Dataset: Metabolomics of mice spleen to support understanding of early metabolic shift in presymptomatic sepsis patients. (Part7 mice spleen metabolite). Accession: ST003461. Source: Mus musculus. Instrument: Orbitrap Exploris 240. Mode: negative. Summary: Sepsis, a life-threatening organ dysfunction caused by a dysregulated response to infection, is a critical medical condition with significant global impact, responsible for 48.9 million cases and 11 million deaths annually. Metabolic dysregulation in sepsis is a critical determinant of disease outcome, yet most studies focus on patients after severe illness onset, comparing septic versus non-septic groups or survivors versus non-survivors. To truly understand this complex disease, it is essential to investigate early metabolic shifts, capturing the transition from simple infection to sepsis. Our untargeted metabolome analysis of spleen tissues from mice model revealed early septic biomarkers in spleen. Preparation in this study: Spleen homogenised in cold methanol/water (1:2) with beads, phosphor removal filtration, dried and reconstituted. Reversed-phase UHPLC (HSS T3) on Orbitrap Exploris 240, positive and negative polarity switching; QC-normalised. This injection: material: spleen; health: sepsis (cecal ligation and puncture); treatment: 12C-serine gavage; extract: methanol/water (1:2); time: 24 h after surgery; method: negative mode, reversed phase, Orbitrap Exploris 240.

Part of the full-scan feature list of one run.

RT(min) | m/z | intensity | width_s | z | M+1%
7.60 | 345.155 | 9.5e4 | 3 | - | -
7.60 | 152.035 | 8.7e4 | 3 | - | -
7.63 | 309.102 | 2.4e5 | 4 | 1 | 21
7.64 | 221.082 | 6.9e4 | 3 | - | -
7.65 | 682.401 | 8.9e4 | 3 | - | -
7.68 | 299.198 | 2.2e5 | 3 | - | -
7.68 | 431.229 | 1.3e5 | 3 | - | -
7.68 | 413.192 | 6.2e4 | 4 | - | -
7.69 | 215.129 | 3.3e5 | 3 | - | -
7.70 | 329.085 | 9.7e4 | 3 | - | -
7.72 | 387.099 | 2.6e5 | 3 | - | -
7.72 | 199.134 | 1.3e5 | 3 | - | -
7.72 | 369.228 | 7.1e4 | 4 | - | -
7.73 | 405.942 | 1.0e5 | 3 | - | -
7.73 | 377.070 | 8.0e4 | 3 | - | -
7.73 | 433.104 | 7.5e4 | 3 | - | -
7.73 | 173.118 | 7.2e4 | 4 | - | -
7.73 | 423.075 | 6.1e4 | 3 | - | -
7.73 | 299.044 | 6.0e4 | 6 | - | -
7.73 | 404.945 | 6.0e4 | 4 | - | -
7.73 | 429.050 | 5.4e4 | 3 | - | -
7.74 | 297.047 | 3.8e5 | 3 | - | -
7.74 | 281.027 | 1.6e5 | 3 | - | -
7.74 | 411.979 | 6.2e4 | 4 | - | -
7.75 | 222.950 | 5.5e4 | 18 | - | -
7.76 | 426.968 | 1.2e5 | 3 | - | -
7.76 | 416.207 | 1.1e5 | 3 | - | -
7.76 | 348.220 | 7.2e4 | 3 | - | -
7.76 | 329.233 | 5.5e4 | 5 | - | -
7.78 | 83.931 | 6.3e4 | 4 | - | -
7.78 | 385.163 | 6.1e4 | 16 | - | -
7.79 | 253.145 | 8.7e4 | 3 | - | -
7.79 | 449.952 | 6.4e4 | 3 | - | -
7.79 | 556.764 | 5.7e4 | 73 | - | -
7.80 | 459.981 | 1.4e5 | 3 | - | -
7.80 | 131.951 | 7.5e4 | 23 | - | -
7.81 | 193.087 | 9.6e4 | 3 | - | -
7.83 | 396.960 | 3.8e5 | 3 | 1 | 22
7.83 | 381.987 | 2.8e5 | 3 | 1 | 21
7.83 | 451.970 | 1.8e5 | 3 | - | -
7.83 | 370.003 | 1.1e5 | 3 | - | -
7.83 | 363.924 | 8.0e4 | 3 | - | -
7.83 | 447.981 | 6.7e4 | 3 | - | -
7.84 | 223.902 | 8.6e4 | 19 | - | -
7.85 | 396.891 | 9.1e4 | 80 | - | -
7.86 | 229.145 | 1.1e5 | 3 | - | -
7.86 | 686.752 | 9.3e4 | 51 | - | -
7.86 | 676.798 | 7.0e4 | 24 | - | -
7.87 | 384.935 | 6.1e4 | 78 | - | -
7.89 | 540.822 | 2.2e5 | 80 | - | -
7.90 | 462.878 | 1.1e5 | 80 | - | -
7.91 | 488.238 | 3.5e5 | 3 | 1 | 26
7.91 | 315.181 | 1.1e5 | 3 | - | -
7.91 | 420.251 | 9.7e4 | 3 | - | -
7.92 | 394.890 | 4.1e5 | 100 | - | -
7.92 | 406.847 | 6.2e4 | 77 | - | -
7.92 | 325.833 | 5.6e4 | 72 | - | -
7.93 | 473.836 | 7.0e4 | 76 | - | -
7.94 | 99.926 | 1.4e5 | 29 | - | -
7.95 | 476.776 | 1.8e5 | 106 | 1 | 14
7.95 | 219.950 | 9.5e4 | 14 | - | -
7.96 | 223.134 | 8.9e4 | 3 | - | -
7.96 | 328.904 | 8.2e4 | 77 | - | -
7.97 | 428.070 | 2.2e5 | 3 | 1 | 22
7.97 | 438.099 | 1.9e5 | 3 | - | -
7.97 | 239.067 | 9.9e4 | 4 | - | -
7.97 | 418.041 | 9.6e4 | 3 | - | -
7.98 | 307.856 | 2.9e5 | 67 | - | -
7.98 | 589.762 | 8.7e4 | 10 | - | -
7.98 | 453.787 | 7.8e4 | 11 | - | -
7.98 | 180.067 | 6.2e4 | 3 | - | -
7.99 | 316.948 | 1.1e5 | 89 | - | -
7.99 | 223.901 | 8.8e4 | 13 | - | -
7.99 | 435.206 | 8.8e4 | 3 | - | -
8.02 | 239.129 | 2.9e5 | 3 | - | -
8.02 | 195.139 | 8.1e4 | 3 | - | -
8.03 | 331.249 | 2.7e5 | 3 | - | -
8.04 | 473.996 | 1.1e5 | 8 | - | -
8.05 | 429.988 | 1.5e5 | 3 | - | -
8.05 | 419.959 | 1.1e5 | 3 | - | -
8.05 | 194.082 | 8.5e4 | 3 | - | -
8.06 | 243.160 | 1.6e5 | 3 | - | -
8.08 | 492.195 | 8.4e4 | 7 | - | -
8.08 | 421.227 | 8.0e4 | 45 | - | -
8.08 | 502.224 | 6.7e4 | 9 | - | -
8.09 | 682.150 | 1.1e5 | 3 | - | -
8.09 | 435.206 | 1.1e5 | 3 | - | -
8.09 | 658.173 | 9.9e4 | 3 | - | -
8.09 | 646.189 | 9.8e4 | 3 | - | -
8.09 | 601.324 | 9.3e4 | 3 | - | -
8.10 | 163.897 | 1.2e5 | 43 | - | -
8.10 | 241.914 | 9.3e4 | 7 | - | -
8.10 | 183.856 | 7.6e4 | 5 | - | -
8.10 | 102.932 | 7.4e4 | 5 | - | -
8.10 | 446.161 | 7.0e4 | 22 | - | -
8.10 | 88.933 | 5.6e4 | 61 | - | -
8.10 | 222.841 | 5.4e4 | 3 | - | -
8.12 | 390.044 | 3.9e5 | 3 | - | -
8.12 | 380.015 | 2.9e5 | 3 | - | -
8.12 | 344.038 | 1.9e5 | 3 | - | -
8.12 | 334.010 | 1.4e5 | 3 | - | -
8.12 | 227.165 | 1.3e5 | 4 | - | -
8.12 | 362.049 | 1.2e5 | 3 | - | -
8.12 | 382.012 | 1.1e5 | 3 | - | -
8.13 | 346.054 | 1.3e5 | 4 | - | -
8.13 | 336.026 | 1.1e5 | 3 | - | -
8.13 | 394.085 | 6.5e4 | 3 | - | -
8.14 | 411.306 | 1.1e5 | 3 | - | -
8.14 | 462.805 | 8.0e4 | 104 | - | -
8.17 | 362.941 | 6.4e4 | 52 | - | -
8.18 | 466.816 | 7.0e4 | 51 | - | -
8.19 | 234.924 | 5.0e5 | 62 | - | -
8.19 | 101.941 | 3.4e5 | 72 | - | -
8.19 | 289.934 | 2.8e5 | 61 | - | -
8.19 | 223.901 | 1.2e5 | 11 | - | -
8.19 | 656.715 | 1.0e5 | 42 | - | -
8.19 | 371.901 | 9.3e4 | 79 | - | -
8.19 | 375.843 | 8.7e4 | 13 | - | -
8.19 | 410.812 | 5.7e4 | 19 | - | -
8.19 | 162.893 | 5.7e4 | 51 | - | -
8.20 | 316.875 | 7.8e4 | 41 | - | -
8.24 | 472.834 | 4.8e5 | 86 | - | -
8.24 | 194.082 | 3.1e5 | 3 | - | -
8.24 | 233.861 | 8.7e4 | 48 | - | -
8.25 | 205.014 | 7.6e4 | 41 | - | -
8.25 | 310.858 | 5.6e4 | 62 | - | -
8.26 | 530.867 | 6.9e4 | 80 | - | -
8.26 | 189.858 | 6.2e4 | 64 | - | -
8.27 | 102.934 | 7.7e4 | 61 | - | -
8.27 | 471.837 | 6.2e4 | 58 | - | -
8.28 | 470.979 | 1.8e5 | 3 | - | -
8.28 | 186.904 | 1.7e5 | 13 | - | -
8.28 | 456.006 | 1.4e5 | 3 | - | -
8.28 | 222.950 | 9.1e4 | 55 | - | -
8.28 | 212.911 | 8.9e4 | 46 | - | -
8.28 | 525.989 | 8.2e4 | 3 | - | -
8.28 | 209.923 | 7.8e4 | 39 | - | -
8.28 | 216.864 | 7.7e4 | 41 | - | -
8.28 | 200.859 | 7.7e4 | 5 | - | -
8.28 | 212.921 | 6.4e4 | 14 | - | -
8.28 | 205.883 | 6.2e4 | 36 | - | -
8.28 | 446.906 | 6.0e4 | 32 | - | -
8.28 | 174.926 | 5.4e4 | 23 | - | -
8.29 | 143.935 | 1.8e5 | 67 | - | -
8.29 | 223.901 | 1.2e5 | 9 | - | -
8.29 | 219.951 | 1.1e5 | 40 | - | -
8.29 | 792.690 | 1.1e5 | 55 | 1 | 37
8.30 | 618.764 | 2.0e5 | 77 | - | -
8.31 | 182.897 | 1.6e5 | 77 | - | -
8.31 | 524.849 | 1.1e5 | 63 | - | -
8.31 | 670.780 | 7.3e4 | 33 | - | -
8.31 | 173.909 | 7.0e4 | 56 | - | -
8.31 | 622.707 | 6.0e4 | 84 | - | -
8.31 | 476.831 | 5.7e4 | 73 | - | -
8.32 | 456.862 | 1.6e5 | 66 | - | -
8.32 | 349.836 | 1.5e5 | 66 | - | -
8.32 | 608.809 | 1.2e5 | 75 | - | -
8.32 | 536.805 | 6.2e4 | 60 | - | -
8.33 | 474.835 | 1.3e5 | 80 | - | -
8.33 | 136.902 | 6.8e4 | 54 | - | -
8.33 | 688.752 | 6.5e4 | 41 | - | -
8.34 | 248.904 | 3.1e5 | 62 | - | -
8.34 | 302.912 | 6.1e4 | 41 | - | -
8.36 | 123.902 | 2.2e5 | 64 | - | -
8.36 | 129.867 | 1.4e5 | 59 | - | -
8.36 | 220.896 | 8.2e4 | 49 | - | -
8.36 | 165.933 | 5.4e4 | 62 | - | -
8.37 | 297.827 | 6.5e4 | 60 | - | -
8.38 | 223.901 | 1.2e5 | 10 | - | -
8.38 | 185.845 | 1.1e5 | 41 | - | -
8.38 | 245.887 | 7.5e4 | 57 | - | -
8.38 | 524.775 | 5.6e4 | 52 | - | -
8.38 | 190.934 | 5.3e4 | 69 | - | -
8.40 | 521.774 | 1.3e5 | 77 | - | -
8.40 | 523.775 | 5.3e4 | 52 | - | -
8.41 | 343.260 | 3.1e5 | 3 | - | -
8.41 | 440.886 | 6.9e4 | 62 | - | -
8.42 | 163.847 | 1.2e5 | 41 | - | -
8.42 | 511.828 | 5.6e4 | 35 | - | -
8.42 | 437.222 | 5.4e4 | 3 | - | -
8.43 | 328.213 | 1.7e5 | 3 | - | -
8.43 | 388.874 | 1.3e5 | 66 | - | -
8.43 | 620.764 | 1.1e5 | 63 | - | -
8.43 | 542.822 | 8.9e4 | 76 | - | -
8.43 | 170.910 | 6.1e4 | 43 | - | -
8.43 | 316.801 | 5.8e4 | 30 | - | -
8.44 | 158.908 | 2.1e5 | 62 | - | -
8.44 | 511.793 | 7.6e4 | 73 | - | -
8.48 | 239.067 | 3.7e5 | 3 | 1 | 11
8.48 | 299.234 | 7.3e4 | 3 | - | -
8.48 | 237.931 | 5.3e4 | 57 | - | -
8.49 | 242.887 | 8.8e4 | 51 | - | -
8.49 | 207.976 | 5.8e4 | 51 | - | -
8.50 | 242.944 | 1.9e5 | 75 | - | -
8.50 | 195.874 | 9.0e4 | 44 | - | -
8.50 | 387.286 | 6.6e4 | 3 | - | -
8.50 | 465.787 | 6.1e4 | 19 | - | -
8.50 | 222.901 | 5.3e4 | 32 | - | -
8.51 | 228.846 | 1.6e5 | 44 | - | -
8.51 | 223.900 | 1.2e5 | 18 | - | -
8.51 | 184.856 | 6.3e4 | 38 | - | -
8.51 | 237.873 | 5.6e4 | 46 | - | -
8.52 | 333.136 | 2.2e5 | 3 | - | -
8.52 | 350.125 | 1.5e5 | 3 | - | -
8.52 | 401.123 | 1.3e5 | 3 | - | -
8.52 | 293.885 | 1.1e5 | 55 | - | -
8.54 | 238.875 | 3.5e5 | 53 | - | -
8.54 | 114.918 | 1.2e5 | 58 | - | -
8.54 | 228.908 | 6.8e4 | 59 | - | -
8.55 | 157.899 | 2.1e5 | 62 | - | -
8.55 | 247.902 | 8.1e4 | 45 | - | -
8.56 | 148.879 | 4.2e5 | 53 | - | -
8.56 | 205.840 | 2.9e5 | 41 | - | -
8.56 | 209.834 | 1.1e5 | 49 | - | -
8.56 | 219.951 | 9.7e4 | 5 | - | -
8.56 | 443.084 | 5.4e4 | 7 | - | -
8.57 | 365.140 | 1.7e5 | 7 | 1 | 22
8.57 | 253.919 | 1.6e5 | 74 | - | -
8.57 | 235.858 | 6.1e4 | 51 | - | -
8.57 | 511.071 | 5.8e4 | 3 | - | -
8.57 | 339.807 | 5.7e4 | 23 | - | -
8.57 | 382.130 | 5.4e4 | 5 | - | -
8.59 | 201.889 | 4.0e5 | 63 | - | -
8.59 | 169.925 | 2.6e5 | 64 | - | -
8.59 | 91.912 | 1.6e5 | 52 | - | -
8.59 | 229.874 | 9.6e4 | 76 | - | -
8.59 | 281.903 | 7.7e4 | 29 | - | -
8.59 | 433.128 | 5.6e4 | 9 | - | -
8.60 | 133.907 | 1.7e5 | 58 | - | -
8.60 | 159.897 | 1.5e5 | 57 | - | -
8.61 | 206.855 | 5.5e4 | 20 | - | -
8.62 | 243.890 | 1.9e5 | 72 | - | -
8.62 | 233.155 | 5.9e4 | 3 | - | -
8.63 | 534.805 | 1.3e5 | 57 | - | -
8.63 | 213.873 | 9.1e4 | 41 | - | -
8.63 | 219.950 | 9.0e4 | 6 | - | -
8.63 | 269.877 | 5.7e4 | 43 | - | -
8.64 | 129.976 | 1.0e5 | 108 | - | -
8.66 | 161.850 | 1.1e5 | 37 | - | -
8.66 | 754.739 | 5.5e4 | 70 | - | -
8.67 | 207.837 | 3.1e5 | 51 | - | -
8.67 | 142.914 | 2.9e5 | 58 | - | -
8.67 | 119.908 | 2.3e5 | 68 | - | -
8.67 | 226.892 | 1.6e5 | 57 | - | -
8.67 | 303.913 | 1.6e5 | 61 | - | -
8.67 | 219.863 | 1.5e5 | 55 | - | -
8.67 | 230.843 | 1.2e5 | 41 | - | -
8.67 | 122.894 | 9.8e4 | 58 | - | -
8.67 | 312.837 | 5.5e4 | 7 | - | -
8.69 | 378.918 | 1.1e5 | 70 | - | -
8.69 | 448.132 | 7.3e4 | 3 | - | -
8.69 | 216.883 | 7.2e4 | 41 | - | -
8.69 | 193.857 | 6.1e4 | 43 | - | -
8.70 | 313.239 | 2.1e5 | 3 | - | -
8.70 | 123.878 | 1.0e5 | 48 | - | -
8.70 | 458.161 | 7.3e4 | 3 | - | -
8.70 | 411.881 | 6.0e4 | 11 | - | -
8.70 | 219.845 | 5.4e4 | 64 | - | -
8.72 | 150.876 | 1.4e5 | 51 | - | -
8.72 | 236.929 | 1.3e5 | 73 | - | -
8.72 | 240.872 | 1.3e5 | 51 | - | -
8.72 | 214.867 | 1.2e5 | 51 | - | -
8.72 | 592.837 | 7.5e4 | 39 | - | -
8.72 | 191.860 | 6.7e4 | 46 | - | -
8.72 | 174.908 | 6.5e4 | 57 | - | -
8.73 | 213.915 | 4.7e5 | 63 | - | -
8.73 | 192.993 | 3.7e5 | 61 | - | -
8.73 | 279.906 | 2.3e5 | 52 | - | -
8.73 | 252.916 | 2.1e5 | 57 | - | -
8.73 | 443.831 | 1.5e5 | 76 | - | -
8.73 | 238.937 | 1.2e5 | 55 | - | -
8.73 | 180.906 | 9.9e4 | 46 | - | -
8.73 | 488.828 | 8.4e4 | 43 | - | -
8.73 | 498.785 | 6.7e4 | 4 | - | -
8.73 | 724.702 | 6.0e4 | 8 | - | -
8.73 | 511.828 | 5.4e4 | 7 | - | -
8.74 | 203.886 | 2.5e5 | 62 | - | -
8.75 | 326.830 | 2.6e5 | 76 | - | -
8.75 | 223.902 | 1.1e5 | 14 | - | -
8.75 | 384.861 | 6.7e4 | 15 | - | -
8.75 | 439.888 | 6.4e4 | 59 | - | -
8.76 | 125.899 | 7.4e4 | 59 | - | -
8.76 | 102.933 | 6.6e4 | 11 | - | -
8.78 | 171.947 | 5.3e4 | 16 | - | -
8.79 | 102.949 | 4.2e5 | 321 | - | -
8.79 | 761.198 | 1.6e5 | 5 | 1 | 30
8.79 | 255.929 | 1.3e5 | 7 | - | -
8.79 | 677.238 | 1.1e5 | 4 | - | -
8.79 | 157.931 | 9.5e4 | 7 | - | -
8.79 | 300.920 | 9.5e4 | 7 | - | -
8.79 | 92.920 | 9.1e4 | 20 | - | -
8.79 | 553.212 | 8.1e4 | 3 | - | -
8.81 | 912.507 | 4.3e5 | 3 | 1 | 71
8.81 | 923.543 | 3.2e5 | 3 | 1 | 52
8.81 | 559.176 | 2.4e5 | 5 | - | -
8.81 | 725.149 | 1.9e5 | 5 | 1 | 34
8.81 | 265.148 | 1.8e5 | 5 | - | -
8.81 | 565.239 | 1.8e5 | 3 | 1 | 32
8.81 | 403.953 | 1.7e5 | 6 | 1 | 36
8.81 | 913.587 | 1.7e5 | 3 | 1 | 66
8.81 | 703.166 | 1.1e5 | 4 | 1 | 40
8.81 | 687.193 | 1.1e5 | 3 | - | -
8.81 | 793.136 | 1.1e5 | 4 | - | -
8.81 | 647.206 | 1.0e5 | 4 | 1 | 52
8.81 | 715.200 | 9.6e4 | 5 | 1 | 57
8.81 | 611.156 | 9.4e4 | 3 | - | -
8.81 | 574.146 | 8.2e4 | 4 | - | -
8.81 | 572.147 | 8.1e4 | 3 | - | -
8.81 | 495.267 | 7.4e4 | 3 | - | -
8.81 | 555.196 | 6.7e4 | 3 | - | -
8.81 | 557.198 | 6.6e4 | 3 | - | -
8.81 | 131.944 | 6.6e4 | 6 | - | -
8.81 | 615.194 | 6.5e4 | 4 | - | -
8.82 | 552.234 | 4.5e5 | 3 | 1 | 36
8.82 | 657.161 | 4.1e5 | 4 | 1 | 39
8.82 | 579.218 | 3.2e5 | 4 | 1 | 27
8.82 | 421.227 | 3.1e5 | 4 | 1 | 26
8.82 | 559.237 | 2.9e5 | 5 | 1 | 29
8.82 | 693.211 | 2.9e5 | 5 | 1 | 43
8.82 | 541.264 | 2.7e5 | 5 | 1 | 17
8.82 | 624.215 | 2.4e5 | 5 | - | -
8.82 | 410.299 | 2.4e5 | 3 | - | -
8.82 | 615.268 | 2.3e5 | 5 | 1 | 24
8.82 | 456.304 | 2.2e5 | 3 | - | -
8.82 | 527.275 | 1.9e5 | 5 | 1 | 32
8.82 | 560.182 | 1.7e5 | 4 | - | -
8.82 | 501.202 | 1.6e5 | 3 | - | -
8.82 | 494.229 | 1.6e5 | 3 | - | -
8.82 | 496.284 | 1.6e5 | 3 | - | -
8.82 | 620.223 | 1.5e5 | 4 | 1 | 41
8.82 | 469.264 | 1.3e5 | 4 | - | -
8.82 | 110.976 | 1.3e5 | 5 | - | -
8.82 | 376.891 | 1.1e5 | 10 | - | -
8.82 | 390.906 | 1.1e5 | 7 | - | -
8.82 | 598.239 | 1.0e5 | 3 | - | -
8.82 | 229.937 | 9.8e4 | 10 | - | -
8.82 | 561.174 | 9.5e4 | 4 | - | -
8.82 | 692.204 | 9.5e4 | 5 | - | -
8.82 | 935.513 | 9.5e4 | 3 | - | -
8.82 | 569.306 | 8.6e4 | 3 | - | -
8.82 | 118.993 | 8.5e4 | 8 | - | -
8.82 | 655.165 | 8.5e4 | 3 | - | -
8.82 | 203.087 | 8.3e4 | 5 | - | -
8.82 | 146.966 | 8.0e4 | 60 | - | -
8.82 | 629.220 | 7.8e4 | 3 | - | -
8.82 | 709.466 | 7.8e4 | 3 | - | -
8.82 | 530.205 | 6.6e4 | 3 | - | -
8.82 | 101.981 | 6.1e4 | 10 | - | -
8.82 | 649.131 | 5.9e4 | 4 | - | -
8.82 | 203.074 | 5.8e4 | 4 | - | -
8.82 | 709.179 | 5.7e4 | 4 | - | -
8.82 | 537.251 | 5.4e4 | 3 | - | -
8.83 | 548.195 | 2.7e5 | 5 | 1 | 49
8.83 | 609.251 | 1.7e5 | 5 | 1 | 26
8.83 | 313.165 | 8.3e4 | 5 | - | -
8.83 | 755.180 | 7.7e4 | 5 | - | -
8.83 | 544.204 | 7.3e4 | 5 | - | -
8.83 | 293.178 | 6.5e4 | 5 | - | -
8.83 | 353.200 | 6.2e4 | 5 | - | -
8.83 | 647.132 | 6.1e4 | 5 | - | -
8.83 | 573.218 | 5.6e4 | 5 | - | -
8.84 | 569.206 | 1.8e5 | 6 | 1 | 41
8.84 | 393.250 | 1.1e5 | 3 | - | -
8.84 | 455.187 | 9.0e4 | 4 | - | -
8.84 | 412.192 | 9.0e4 | 6 | - | -
8.84 | 175.942 | 5.5e4 | 113 | - | -
8.85 | 446.161 | 1.8e5 | 3 | - | -
8.85 | 445.149 | 7.1e4 | 3 | - | -
8.86 | 436.132 | 1.5e5 | 3 | - | -
8.86 | 377.162 | 1.1e5 | 3 | - | -
8.86 | 394.152 | 1.0e5 | 3 | - | -
8.94 | 544.997 | 1.3e5 | 4 | 1 | 49
8.94 | 223.901 | 1.0e5 | 10 | - | -
8.94 | 600.008 | 9.5e4 | 3 | - | -
8.94 | 530.024 | 9.0e4 | 3 | - | -
8.94 | 511.963 | 7.2e4 | 3 | - | -
8.94 | 158.939 | 5.3e4 | 6 | - | -
8.94 | 312.837 | 5.3e4 | 10 | - | -
8.96 | 219.951 | 8.4e4 | 10 | - | -
8.96 | 661.062 | 7.4e4 | 7 | - | -
8.96 | 380.159 | 5.7e4 | 7 | - | -
8.96 | 515.132 | 5.5e4 | 5 | - | -
8.97 | 396.146 | 1.0e5 | 6 | - | -
8.97 | 457.099 | 1.0e5 | 7 | - | -
8.97 | 525.087 | 7.5e4 | 6 | - | -
8.97 | 593.074 | 5.9e4 | 8 | - | -
8.98 | 447.144 | 1.1e5 | 7 | - | -
8.98 | 349.867 | 6.0e4 | 75 | - | -
8.98 | 189.858 | 5.8e4 | 28 | - | -
8.99 | 379.156 | 2.6e5 | 7 | - | -
8.99 | 102.934 | 8.9e4 | 70 | - | -
8.99 | 164.836 | 5.4e4 | 64 | - | -
9.00 | 219.951 | 8.7e4 | 7 | - | -
9.02 | 462.878 | 7.8e4 | 11 | - | -
9.05 | 362.941 | 5.5e4 | 35 | - | -
9.06 | 408.101 | 2.3e5 | 4 | 1 | 16
9.06 | 418.130 | 1.5e5 | 3 | - | -
9.06 | 398.072 | 1.1e5 | 3 | - | -
9.06 | 400.069 | 7.3e4 | 4 | - | -
9.06 | 421.078 | 5.4e4 | 3 | - | -
